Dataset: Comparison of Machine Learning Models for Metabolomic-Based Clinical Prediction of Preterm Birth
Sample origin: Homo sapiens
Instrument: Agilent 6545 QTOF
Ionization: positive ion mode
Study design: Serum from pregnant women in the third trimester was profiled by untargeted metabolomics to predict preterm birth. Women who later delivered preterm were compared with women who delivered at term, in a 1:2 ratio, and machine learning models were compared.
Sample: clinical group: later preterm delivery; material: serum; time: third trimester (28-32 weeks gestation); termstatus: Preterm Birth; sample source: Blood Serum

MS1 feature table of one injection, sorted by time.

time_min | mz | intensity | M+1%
10.37 | 409.265 | 8.4e2 | -
10.37 | 328.179 | 7.0e2 | -
10.37 | 312.362 | 5.4e2 | -
10.37 | 658.919 | 1.9e3 | 49
10.37 | 592.409 | 1.2e3 | 26
10.37 | 416.165 | 6.5e2 | -
10.38 | 249.184 | 1.8e3 | -
10.38 | 333.145 | 1.8e3 | 23
10.38 | 520.334 | 1.6e3 | -
10.40 | 513.341 | 1.9e3 | 25
10.40 | 569.299 | 1.6e3 | 29
10.40 | 575.316 | 1.2e3 | 29
10.40 | 285.153 | 3.4e3 | 29
10.40 | 576.409 | 1.3e3 | 35
10.40 | 365.135 | 7.7e2 | -
10.41 | 516.854 | 3.7e3 | 52
10.41 | 402.760 | 1.7e3 | -
10.41 | 523.005 | 6.3e2 | -
10.41 | 633.926 | 1.7e3 | -
10.41 | 776.571 | 8.1e2 | -
10.41 | 489.338 | 7.8e2 | -
10.42 | 636.906 | 2.5e3 | 13
10.42 | 524.657 | 9.1e2 | -
10.42 | 341.207 | 7.7e2 | -
10.42 | 517.856 | 7.2e2 | -
10.42 | 263.198 | 2.2e3 | 16
10.42 | 247.227 | 5.4e2 | -
10.43 | 445.312 | 1.7e3 | 26
10.44 | 524.992 | 6.6e2 | -
10.44 | 401.286 | 3.6e3 | 19
10.44 | 289.641 | 1.1e3 | -
10.44 | 509.982 | 1.0e3 | -
10.44 | 140.068 | 8.5e2 | -
10.44 | 399.780 | 7.1e2 | 52
10.44 | 308.279 | 5.4e2 | -
10.45 | 636.405 | 3.8e3 | -
10.45 | 508.337 | 1.4e3 | 44
10.45 | 634.428 | 1.1e3 | -
10.45 | 451.229 | 1.0e3 | -
10.45 | 533.148 | 6.7e2 | -
10.45 | 290.639 | 5.7e2 | -
10.45 | 508.665 | 5.7e2 | -
10.46 | 104.107 | 9.3e2 | -
10.47 | 510.316 | 7.7e2 | 58
10.47 | 546.344 | 5.3e2 | -
10.47 | 637.407 | 1.0e3 | -
10.48 | 504.351 | 2.9e3 | 23
10.48 | 503.257 | 8.5e2 | -
10.49 | 459.294 | 3.5e3 | 24
10.49 | 322.237 | 2.3e3 | 18
10.49 | 611.914 | 2.0e3 | -
10.49 | 249.124 | 1.7e3 | 29
10.49 | 294.206 | 9.0e2 | -
10.49 | 497.242 | 6.5e2 | -
10.50 | 480.343 | 9.2e2 | -
10.50 | 221.117 | 8.1e2 | -
10.50 | 482.359 | 9.1e2 | -
10.50 | 971.645 | 5.6e2 | 55
10.50 | 603.399 | 5.5e2 | -
10.51 | 612.415 | 1.4e3 | -
10.51 | 615.394 | 1.2e3 | -
10.52 | 494.841 | 3.4e3 | 63
10.52 | 614.893 | 3.3e3 | 12
10.52 | 486.327 | 1.1e3 | 25
10.52 | 547.380 | 2.3e3 | -
10.52 | 493.654 | 6.1e2 | -
10.53 | 495.641 | 9.1e2 | -
10.53 | 731.464 | 8.2e2 | 76
10.53 | 612.916 | 6.1e2 | -
10.55 | 732.544 | 7.6e2 | -
10.56 | 115.964 | 1.7e3 | -
10.56 | 321.239 | 7.1e2 | -
10.56 | 495.307 | 1.2e3 | -
10.56 | 493.989 | 6.1e2 | -
10.56 | 573.355 | 6.0e2 | -
10.56 | 486.830 | 5.3e2 | -
10.59 | 592.880 | 3.5e3 | -
10.59 | 537.339 | 6.3e2 | -
10.60 | 380.245 | 1.1e3 | -
10.60 | 480.966 | 8.1e2 | 73
10.60 | 289.213 | 5.4e2 | -
10.61 | 493.312 | 6.4e2 | -
10.61 | 573.690 | 5.7e2 | -
10.61 | 590.903 | 5.8e2 | -
10.62 | 317.208 | 7.6e2 | -
10.62 | 581.384 | 7.5e2 | -
10.62 | 459.789 | 5.7e2 | -
10.62 | 480.631 | 1.1e3 | -
10.62 | 399.198 | 9.4e2 | -
10.62 | 361.234 | 7.1e2 | -
10.62 | 478.979 | 5.9e2 | -
10.63 | 472.827 | 3.1e3 | 50
10.63 | 927.620 | 9.3e2 | -
10.64 | 161.096 | 8.9e2 | -
10.64 | 299.161 | 7.8e2 | -
10.65 | 589.901 | 2.5e3 | 63
10.65 | 236.164 | 1.4e3 | -
10.65 | 421.232 | 3.3e3 | 17
10.65 | 262.144 | 2.9e3 | 16
10.65 | 296.153 | 1.0e3 | 35
10.65 | 399.249 | 1.0e3 | -
10.65 | 706.974 | 6.4e2 | -
10.66 | 178.581 | 3.9e3 | 22
10.66 | 199.093 | 2.6e3 | 26
10.66 | 464.312 | 1.4e3 | -
10.66 | 709.451 | 1.1e3 | 87
10.66 | 473.830 | 6.1e2 | -
10.68 | 558.680 | 6.0e2 | -
10.68 | 684.960 | 8.4e2 | 39
10.68 | 466.290 | 8.2e2 | -
10.68 | 283.224 | 7.1e2 | -
10.69 | 567.888 | 3.0e3 | 25
10.69 | 687.940 | 1.2e3 | 47
10.70 | 571.368 | 1.4e3 | -
10.70 | 465.956 | 1.0e3 | -
10.70 | 688.518 | 6.4e2 | -
10.71 | 693.474 | 4.3e3 | 30
10.71 | 687.438 | 1.7e3 | -
10.72 | 685.462 | 6.7e2 | -
10.72 | 568.389 | 1.7e3 | -
10.73 | 559.374 | 8.4e2 | -
10.73 | 371.276 | 8.1e2 | -
10.73 | 503.354 | 8.1e2 | -
10.74 | 544.004 | 7.8e2 | -
10.75 | 442.301 | 6.7e2 | -
10.75 | 327.250 | 6.2e2 | -
10.76 | 450.814 | 2.4e3 | 52
10.77 | 117.959 | 5.9e2 | -
10.77 | 883.594 | 1.4e3 | -
10.77 | 529.664 | 7.3e2 | -
10.78 | 527.677 | 5.8e2 | -
10.78 | 665.425 | 2.4e3 | 30
10.78 | 663.449 | 8.5e2 | -
10.79 | 335.124 | 1.1e3 | -
10.79 | 546.877 | 6.7e2 | -
10.79 | 548.854 | 3.9e3 | -
10.79 | 529.329 | 7.3e2 | -
10.81 | 546.376 | 2.0e3 | -
10.81 | 567.349 | 1.6e3 | 29
10.81 | 662.947 | 1.2e3 | 28
10.81 | 537.361 | 7.8e2 | -
10.81 | 665.927 | 1.8e3 | -
10.81 | 367.187 | 1.0e3 | -
10.83 | 549.355 | 1.4e3 | -
10.84 | 545.875 | 2.9e3 | -
10.84 | 451.280 | 7.6e2 | -
10.85 | 409.198 | 2.9e3 | 28
10.86 | 650.451 | 7.8e2 | -
10.87 | 438.287 | 1.1e3 | 59
10.87 | 514.653 | 9.4e2 | 90
10.89 | 649.448 | 2.5e3 | -
10.89 | 314.305 | 1.5e3 | -
10.89 | 428.801 | 1.4e3 | 53
10.89 | 643.412 | 3.2e3 | 65
10.90 | 269.247 | 1.2e3 | -
10.90 | 513.002 | 5.4e2 | 90
10.90 | 640.935 | 1.4e3 | 80
10.90 | 515.347 | 7.2e2 | -
10.91 | 839.568 | 1.9e3 | 42
10.91 | 695.396 | 6.3e2 | -
10.92 | 465.245 | 1.1e3 | -
10.92 | 339.157 | 1.1e3 | -
10.93 | 527.342 | 1.2e3 | -
10.93 | 579.292 | 2.2e3 | 29
10.94 | 149.023 | 3.7e3 | 9
10.94 | 279.159 | 3.1e3 | 22
10.94 | 523.861 | 2.8e3 | 60
10.94 | 324.216 | 2.1e3 | 27
10.95 | 738.472 | 6.1e2 | -
10.95 | 409.198 | 3.1e3 | -
10.97 | 499.979 | 9.3e2 | 78
10.97 | 498.326 | 6.4e2 | 70
10.98 | 622.402 | 8.2e2 | -
10.99 | 618.921 | 1.7e3 | 34
11.00 | 354.262 | 1.0e3 | -
11.01 | 619.423 | 1.1e3 | -
11.01 | 253.143 | 6.4e2 | -
11.02 | 716.961 | 5.5e2 | -
11.03 | 355.244 | 6.8e2 | -
11.03 | 621.399 | 3.8e3 | 60
11.03 | 795.542 | 1.9e3 | -
11.04 | 485.303 | 9.5e2 | 70
11.05 | 501.848 | 2.4e3 | 20
11.05 | 796.545 | 7.6e2 | -
11.05 | 409.266 | 2.2e3 | 42
11.05 | 597.410 | 1.1e3 | -
11.05 | 716.459 | 8.5e2 | 42
11.07 | 493.335 | 7.4e2 | -
11.08 | 502.350 | 1.4e3 | -
11.08 | 505.329 | 1.0e3 | -
11.08 | 605.422 | 9.8e2 | 38
11.08 | 327.228 | 2.1e3 | 26
11.09 | 599.386 | 4.0e3 | 23
11.11 | 599.888 | 2.3e3 | -
11.12 | 283.224 | 3.0e3 | -
11.13 | 327.249 | 6.1e2 | -
11.13 | 596.908 | 1.9e3 | -
11.15 | 694.446 | 1.3e3 | -
11.16 | 470.627 | 6.7e2 | -
11.17 | 694.948 | 8.7e2 | 51
